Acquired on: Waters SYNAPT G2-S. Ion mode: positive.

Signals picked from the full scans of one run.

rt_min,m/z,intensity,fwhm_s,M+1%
0.41,379.7033,2.0e3,4,-
0.41,81.0699,1.7e3,9,-
0.41,109.1011,1.5e3,11,-
0.41,407.1694,1.4e3,14,-
0.41,131.9297,1.3e3,6,-
0.41,147.1166,1.2e3,6,-
0.41,83.0857,1.1e3,10,-
0.41,265.2522,9.9e2,10,-
0.41,378.2604,9.7e2,4,-
0.41,161.1327,9.0e2,11,-
0.41,955.5681,8.2e2,7,-
0.41,309.2772,8.2e2,9,-
0.41,247.2419,8.0e2,12,-
0.41,481.2613,7.9e2,5,-
0.43,685.4335,1.0e4,12,53
0.43,371.7160,2.3e3,9,-
0.43,367.3348,8.4e2,7,-
0.43,378.1400,8.2e2,8,-
0.45,392.1554,2.0e3,12,-
0.45,647.4574,1.3e3,19,-
0.45,368.3872,9.5e2,7,-
0.47,701.4074,1.3e4,13,51
0.47,406.1711,1.9e3,15,-
0.47,537.3930,1.7e3,18,-
0.47,365.1444,1.0e3,8,-
0.47,420.1865,1.0e3,16,-
0.47,351.1293,8.0e2,8,-
0.47,297.2176,7.7e2,22,-
0.48,422.1443,8.1e2,10,-
0.48,515.4100,5.5e2,19,-
0.52,178.1329,1.1e3,8,-
0.52,176.1176,5.7e2,23,-
0.52,179.0924,4.9e2,6,-
0.52,193.1074,4.6e2,14,-
0.52,191.0907,3.6e2,8,-
0.54,523.4705,9.5e2,22,-
0.54,279.8643,7.2e2,15,-
0.54,147.0661,6.6e2,17,-
0.54,205.1440,5.0e2,11,-
0.54,94.0650,4.9e2,12,-
0.54,580.5402,4.0e2,13,-
0.54,186.9230,3.5e2,8,-
0.55,648.4600,8.3e2,11,-
0.57,110.0833,5.6e2,22,-
0.57,371.1624,5.6e2,16,-
0.57,216.1235,5.2e2,20,-
0.57,156.1496,5.2e2,9,-
0.57,265.1780,3.8e2,9,-
0.57,207.1608,3.4e2,6,-
0.59,84.0807,6.6e2,18,-
0.59,113.0911,6.4e2,23,-
0.59,479.2720,5.6e2,20,-
0.59,201.8864,4.2e2,5,-
0.59,171.1240,4.2e2,9,-
0.59,133.0756,3.7e2,18,-
0.59,125.9862,3.6e2,6,-
0.59,177.0768,3.3e2,8,-
0.59,81.9374,3.3e2,9,-
0.60,167.0922,7.5e2,26,-
0.60,209.1526,6.0e2,11,-
0.60,208.1556,5.8e2,15,-
0.60,192.0377,5.1e2,17,-
0.60,180.1490,4.9e2,14,-
0.60,476.1616,4.4e2,7,-
0.62,619.5246,5.2e2,20,-
0.62,300.8730,5.2e2,13,-
0.62,225.1122,4.2e2,5,-
0.62,163.0751,3.4e2,19,-
0.64,154.1165,1.1e3,23,-
0.64,169.1446,9.5e2,27,-
0.64,196.1189,6.2e2,13,-
0.64,459.2782,5.1e2,11,-
0.64,135.0795,3.9e2,13,-
0.64,538.4895,3.8e2,10,-
0.64,96.0563,3.8e2,7,-
0.64,577.5167,3.8e2,13,-
0.64,99.0920,3.7e2,19,-
0.67,203.1053,5.3e2,10,-
0.67,815.6490,5.2e2,10,-
0.67,132.9037,4.4e2,5,-
0.67,186.9197,3.9e2,8,-
0.69,538.3957,5.0e2,14,-
0.69,217.1189,4.8e2,18,-
0.69,124.0505,4.2e2,12,-
0.69,840.6423,3.2e2,12,-
0.71,187.0972,5.5e2,19,-
0.71,215.1264,5.1e2,12,-
0.71,173.0798,4.6e2,17,-
0.71,427.3038,4.2e2,10,-
0.71,232.1538,3.3e2,8,-
0.72,105.9539,4.1e2,10,-
0.72,207.1596,3.8e2,8,-
0.72,495.4387,3.8e2,8,-
0.72,123.0749,3.8e2,9,-
0.72,258.0761,3.4e2,7,-
0.74,151.0098,3.6e2,7,-
0.74,119.0607,3.5e2,14,-
0.74,365.2003,3.0e2,6,-
0.76,135.0912,6.3e2,23,-
0.76,136.0619,6.1e2,16,-
